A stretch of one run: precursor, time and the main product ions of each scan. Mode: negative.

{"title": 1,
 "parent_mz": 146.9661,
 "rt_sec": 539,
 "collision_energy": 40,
 "x": [53.4418, 55.9163, 60.6913, 61.9883, 84.3334, 88.9662, 102.8046, 112.3448, 122.7490],
 "height": [32, 30, 33, 999, 42, 32, 34, 31, 35]}

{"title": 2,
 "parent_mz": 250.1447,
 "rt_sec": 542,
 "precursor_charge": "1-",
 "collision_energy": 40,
 "x": [144.0990, 221.9812, 250.1446],
 "height": [11, 24, 999]}

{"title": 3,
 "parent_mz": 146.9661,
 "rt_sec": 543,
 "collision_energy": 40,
 "x": [61.9882, 69.0812, 89.0243, 93.8632, 97.9385, 98.8788],
 "height": [999, 39, 36, 37, 37, 37]}

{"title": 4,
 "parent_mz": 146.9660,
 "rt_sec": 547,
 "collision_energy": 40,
 "x": [50.2857, 52.3427, 57.5252, 58.5657, 61.9883, 72.5471, 75.5059, 77.1533, 86.4356, 113.4796, 117.7598, 131.8381],
 "height": [32, 32, 31, 30, 999, 31, 34, 32, 35, 36, 30, 34]}

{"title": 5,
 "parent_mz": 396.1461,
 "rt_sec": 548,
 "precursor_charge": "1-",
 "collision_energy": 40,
 "x": [61.9883, 170.0044, 183.0122, 311.1687, 312.1726, 396.1466],
 "height": [119, 13, 376, 999, 17, 97]}

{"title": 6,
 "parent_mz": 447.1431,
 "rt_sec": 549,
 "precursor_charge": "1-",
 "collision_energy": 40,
 "x": [170.0050, 183.0121, 311.1687, 311.1903, 379.1565],
 "height": [10, 240, 999, 12, 71]}

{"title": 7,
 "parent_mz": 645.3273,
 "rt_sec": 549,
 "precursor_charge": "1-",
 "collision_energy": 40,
 "x": [170.0045, 183.0122, 311.1688, 312.1731, 645.3282],
 "height": [13, 329, 999, 13, 137]}

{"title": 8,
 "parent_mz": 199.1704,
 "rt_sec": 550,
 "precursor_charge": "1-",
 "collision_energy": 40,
 "x": [50.0993, 62.7189, 78.5284, 80.6999, 86.4835, 87.5412, 117.5728, 135.4275, 199.1703],
 "height": [48, 56, 55, 54, 48, 58, 52, 73, 999]}

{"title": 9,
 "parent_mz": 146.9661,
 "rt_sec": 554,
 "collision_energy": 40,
 "x": [55.9682, 61.9883, 65.9371, 71.0886, 81.9083, 123.0614, 129.0793],
 "height": [41, 999, 46, 44, 41, 45, 50]}

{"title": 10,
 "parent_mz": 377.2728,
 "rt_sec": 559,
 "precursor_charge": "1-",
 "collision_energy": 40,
 "x": [60.0158, 84.0148, 92.9341, 163.7955, 175.0705, 183.9541, 195.0908, 325.1839],
 "height": [398, 395, 427, 360, 403, 531, 428, 999]}

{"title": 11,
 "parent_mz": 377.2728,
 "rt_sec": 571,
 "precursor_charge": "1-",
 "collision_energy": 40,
 "x": [67.0584, 85.9183, 102.0190, 115.1552, 232.9773, 263.3292],
 "height": [881, 953, 884, 907, 999, 957]}

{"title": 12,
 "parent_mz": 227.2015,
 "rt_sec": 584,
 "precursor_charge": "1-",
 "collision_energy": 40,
 "x": [56.8010, 183.1389, 227.2018],
 "height": [11, 6, 999]}

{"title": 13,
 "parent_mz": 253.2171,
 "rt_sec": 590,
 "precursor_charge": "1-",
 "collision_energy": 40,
 "x": [253.1861, 253.1925, 253.2173, 253.2422, 253.2484],
 "height": [7, 5, 999, 5, 8]}

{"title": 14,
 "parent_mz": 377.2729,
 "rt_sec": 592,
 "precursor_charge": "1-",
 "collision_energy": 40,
 "x": [57.6356, 64.8274, 68.1781, 73.3512, 108.8147, 171.5698, 191.3415, 222.3614, 275.6364, 320.7581],
 "height": [935, 785, 792, 760, 770, 942, 906, 799, 999, 899]}

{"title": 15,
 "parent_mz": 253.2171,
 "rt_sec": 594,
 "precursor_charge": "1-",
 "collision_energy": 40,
 "x": [63.3050, 253.2172],
 "height": [10, 999]}

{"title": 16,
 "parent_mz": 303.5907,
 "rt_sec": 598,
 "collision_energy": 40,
 "x": [59.0138, 163.0764, 177.0930, 177.1651, 205.1965, 259.2429, 260.2463, 285.2228],
 "height": [647, 65, 56, 57, 241, 999, 137, 137]}

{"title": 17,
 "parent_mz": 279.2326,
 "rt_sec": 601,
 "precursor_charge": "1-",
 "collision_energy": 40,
 "x": [69.8089, 279.2329],
 "height": [13, 999]}

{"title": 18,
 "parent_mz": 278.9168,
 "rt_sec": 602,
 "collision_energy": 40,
 "x": [261.2224],
 "height": [999]}

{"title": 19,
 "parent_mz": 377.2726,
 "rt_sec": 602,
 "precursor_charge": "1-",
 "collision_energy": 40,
 "x": [54.9894, 85.9239, 116.9332, 135.0926, 153.9429],
 "height": [921, 899, 958, 986, 999]}

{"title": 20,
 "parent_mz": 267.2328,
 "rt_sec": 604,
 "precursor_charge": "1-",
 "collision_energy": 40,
 "x": [66.8088, 267.2329],
 "height": [11, 999]}

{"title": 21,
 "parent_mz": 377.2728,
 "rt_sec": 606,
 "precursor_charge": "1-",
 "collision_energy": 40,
 "x": [67.9335, 68.9814, 208.2424, 208.2518, 302.9761, 302.9923],
 "height": [611, 543, 967, 999, 750, 816]}

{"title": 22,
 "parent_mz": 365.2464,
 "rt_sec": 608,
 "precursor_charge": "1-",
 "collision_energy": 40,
 "x": [56.0589, 60.9119, 87.0449, 159.9932, 183.0117, 217.7596, 297.1526],
 "height": [228, 220, 265, 253, 310, 241, 999]}

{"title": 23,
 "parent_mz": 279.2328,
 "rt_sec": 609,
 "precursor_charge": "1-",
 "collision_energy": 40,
 "x": [279.2331],
 "height": [999]}

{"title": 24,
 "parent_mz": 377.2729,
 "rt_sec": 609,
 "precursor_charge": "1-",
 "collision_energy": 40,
 "x": [57.9156, 71.9345, 91.0481, 99.9258, 122.8522, 139.0204, 208.2455, 234.8036, 254.7173, 260.0284, 302.9823, 340.8671],
 "height": [812, 804, 749, 964, 733, 818, 984, 843, 794, 941, 920, 999]}

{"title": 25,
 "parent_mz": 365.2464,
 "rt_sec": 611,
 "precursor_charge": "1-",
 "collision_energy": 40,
 "x": [96.9603, 102.1158, 114.1399, 115.0440, 130.0211, 183.0120, 267.0458, 297.1532, 302.9782, 306.1825, 334.7364],
 "height": [310, 203, 246, 221, 275, 351, 230, 999, 497, 244, 256]}

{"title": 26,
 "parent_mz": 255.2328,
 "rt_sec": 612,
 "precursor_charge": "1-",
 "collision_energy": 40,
 "x": [63.8088, 255.2330],
 "height": [11, 999]}

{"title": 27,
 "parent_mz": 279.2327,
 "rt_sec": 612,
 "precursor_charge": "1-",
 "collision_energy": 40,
 "x": [69.8089, 279.2329],
 "height": [11, 999]}

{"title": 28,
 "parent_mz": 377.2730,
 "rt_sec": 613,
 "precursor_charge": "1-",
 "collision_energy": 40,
 "x": [74.0474, 160.9907, 239.1390, 340.9306, 369.2723],
 "height": [784, 999, 815, 730, 678]}

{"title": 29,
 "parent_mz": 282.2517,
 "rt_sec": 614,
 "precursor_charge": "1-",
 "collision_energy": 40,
 "x": [70.5637, 282.2520],
 "height": [12, 999]}

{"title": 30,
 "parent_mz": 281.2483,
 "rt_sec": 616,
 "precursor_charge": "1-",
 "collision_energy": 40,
 "x": [281.2121, 281.2486, 281.2776, 281.2849],
 "height": [7, 999, 7, 7]}

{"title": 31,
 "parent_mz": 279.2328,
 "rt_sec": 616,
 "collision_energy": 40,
 "x": [279.2330],
 "height": [999]}

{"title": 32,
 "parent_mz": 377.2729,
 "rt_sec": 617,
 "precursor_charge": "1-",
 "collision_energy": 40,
 "x": [57.9304, 246.2197, 302.9792, 310.1632, 311.0921, 332.9372],
 "height": [559, 634, 999, 610, 648, 733]}

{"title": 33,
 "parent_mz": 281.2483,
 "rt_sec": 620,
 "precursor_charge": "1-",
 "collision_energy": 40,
 "x": [70.3128, 281.2487],
 "height": [12, 999]}

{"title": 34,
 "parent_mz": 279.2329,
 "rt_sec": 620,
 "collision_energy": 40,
 "x": [261.2231, 279.2330],
 "height": [5, 999]}

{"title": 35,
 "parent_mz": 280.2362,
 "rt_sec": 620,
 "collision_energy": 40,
 "x": [70.0600, 120.9689, 169.8549, 189.7936, 208.9223, 280.2364],
 "height": [9, 7, 7, 7, 6, 999]}

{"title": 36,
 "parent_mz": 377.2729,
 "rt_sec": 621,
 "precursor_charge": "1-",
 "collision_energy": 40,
 "x": [59.9493, 85.0202, 99.9258, 107.9123, 143.1064, 176.9685, 188.9495, 331.9491],
 "height": [597, 432, 999, 545, 517, 533, 583, 505]}

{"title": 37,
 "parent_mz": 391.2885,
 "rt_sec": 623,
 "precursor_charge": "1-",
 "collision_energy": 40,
 "x": [130.9804, 158.9483, 195.0755, 204.0401],
 "height": [999, 926, 863, 856]}

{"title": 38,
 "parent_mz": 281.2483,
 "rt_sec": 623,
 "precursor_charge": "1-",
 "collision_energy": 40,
 "x": [70.3127, 281.2486],
 "height": [11, 999]}

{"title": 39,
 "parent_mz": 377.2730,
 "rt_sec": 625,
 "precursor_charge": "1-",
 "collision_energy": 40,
 "x": [112.8824, 160.9707, 226.2619, 309.2715, 363.8187],
 "height": [729, 804, 966, 999, 894]}

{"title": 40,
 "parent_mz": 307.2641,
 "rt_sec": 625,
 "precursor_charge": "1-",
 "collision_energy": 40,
 "x": [307.2224, 307.2643, 307.2965, 307.3061],
 "height": [7, 999, 6, 6]}

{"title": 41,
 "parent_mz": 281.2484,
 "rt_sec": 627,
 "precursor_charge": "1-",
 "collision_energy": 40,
 "x": [70.3128, 281.2487],
 "height": [12, 999]}

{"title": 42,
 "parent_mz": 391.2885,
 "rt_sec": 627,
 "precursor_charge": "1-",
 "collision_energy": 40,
 "x": [61.9884, 145.9168, 150.1353, 186.0409, 232.2599, 292.7135, 337.3219, 340.2858],
 "height": [999, 592, 608, 652, 731, 608, 662, 594]}

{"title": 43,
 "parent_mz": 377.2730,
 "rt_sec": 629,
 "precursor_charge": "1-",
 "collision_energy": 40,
 "x": [108.1496, 112.9408, 130.8350, 147.1189, 147.1379, 149.8076],
 "height": [869, 799, 932, 810, 941, 999]}

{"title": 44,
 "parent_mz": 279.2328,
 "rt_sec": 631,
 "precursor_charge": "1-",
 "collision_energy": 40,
 "x": [69.8088, 279.2329],
 "height": [10, 999]}

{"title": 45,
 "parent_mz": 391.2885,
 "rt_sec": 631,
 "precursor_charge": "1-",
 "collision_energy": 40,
 "x": [51.0291, 81.0170, 169.8916, 224.9160],
 "height": [827, 909, 950, 999]}

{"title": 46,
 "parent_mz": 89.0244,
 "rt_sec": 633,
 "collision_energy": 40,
 "x": [71.0138, 89.0244],
 "height": [47, 999]}

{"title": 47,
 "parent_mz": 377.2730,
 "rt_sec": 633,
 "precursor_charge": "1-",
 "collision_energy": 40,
 "x": [59.2916, 92.2976, 94.7044, 111.5876, 115.2275, 119.6348, 138.3583, 139.6618, 173.2309, 173.2526, 287.4610, 296.1565, 333.1716, 371.1318],
 "height": [809, 693, 768, 763, 699, 686, 671, 708, 842, 815, 770, 894, 834, 999]}

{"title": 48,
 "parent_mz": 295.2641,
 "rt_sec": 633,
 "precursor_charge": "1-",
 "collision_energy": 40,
 "x": [73.8166, 295.2641],
 "height": [11, 999]}

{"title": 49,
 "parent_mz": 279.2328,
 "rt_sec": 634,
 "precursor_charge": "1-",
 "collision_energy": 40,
 "x": [69.8088, 279.2329],
 "height": [10, 999]}

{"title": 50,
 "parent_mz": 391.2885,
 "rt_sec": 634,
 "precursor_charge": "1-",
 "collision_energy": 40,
 "x": [56.9054, 118.8495, 134.8804, 199.1035, 264.9781, 302.9839, 305.2311, 347.8413],
 "height": [768, 913, 965, 923, 973, 999, 913, 947]}

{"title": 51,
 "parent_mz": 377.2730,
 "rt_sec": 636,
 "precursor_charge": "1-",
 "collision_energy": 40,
 "x": [89.0031, 115.1192, 160.9917, 165.0513],
 "height": [745, 781, 999, 781]}

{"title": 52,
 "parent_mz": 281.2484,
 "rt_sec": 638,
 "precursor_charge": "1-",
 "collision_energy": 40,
 "x": [70.3128, 281.2487],
 "height": [12, 999]}

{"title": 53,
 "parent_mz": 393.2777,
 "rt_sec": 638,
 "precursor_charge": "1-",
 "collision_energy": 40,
 "x": [50.9346, 59.9071, 64.9537, 183.0120, 302.9843, 325.1843, 376.9767],
 "height": [57, 49, 52, 268, 124, 999, 57]}

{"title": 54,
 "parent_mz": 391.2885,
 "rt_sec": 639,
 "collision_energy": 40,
 "x": [69.0287, 140.0065, 203.9173, 235.1546, 254.9884],
 "height": [679, 658, 705, 686, 999]}

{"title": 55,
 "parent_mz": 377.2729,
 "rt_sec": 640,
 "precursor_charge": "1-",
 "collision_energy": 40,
 "x": [114.0902, 116.9210, 153.0692, 208.2506, 297.9207, 302.9873],
 "height": [399, 456, 426, 554, 440, 999]}

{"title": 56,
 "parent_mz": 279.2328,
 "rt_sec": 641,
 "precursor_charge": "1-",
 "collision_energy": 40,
 "x": [102.9567, 279.2329],
 "height": [7, 999]}

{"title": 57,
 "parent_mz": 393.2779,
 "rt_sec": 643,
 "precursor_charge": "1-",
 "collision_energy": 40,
 "x": [110.1145, 183.0123, 208.2480, 275.1024, 275.2638, 302.9892, 325.1844],
 "height": [44, 302, 63, 50, 47, 83, 999]}

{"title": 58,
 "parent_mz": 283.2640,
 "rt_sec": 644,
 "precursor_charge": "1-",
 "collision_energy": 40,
 "x": [283.2274, 283.2643, 283.3009],
 "height": [8, 999, 7]}

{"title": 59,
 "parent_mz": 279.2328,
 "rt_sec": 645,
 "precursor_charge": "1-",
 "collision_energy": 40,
 "x": [69.8088, 279.2328],
 "height": [11, 999]}

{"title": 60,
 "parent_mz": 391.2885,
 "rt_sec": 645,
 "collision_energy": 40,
 "x": [55.9462, 59.9382, 61.0346, 107.9889, 139.8677, 143.0986, 151.1748, 183.1176, 188.7916, 200.9157, 251.0232, 254.9163, 274.9239],
 "height": [595, 678, 589, 647, 659, 610, 699, 607, 633, 620, 655, 999, 598]}

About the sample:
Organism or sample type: Mus musculus
Mass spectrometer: Thermo Q Exactive HF hybrid Orbitrap
Sample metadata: time: 2 days; method: negative mode, BEH C18; treatment: cold exposure 4 C; genotype: wild type; material: brown adipose tissue
Dataset: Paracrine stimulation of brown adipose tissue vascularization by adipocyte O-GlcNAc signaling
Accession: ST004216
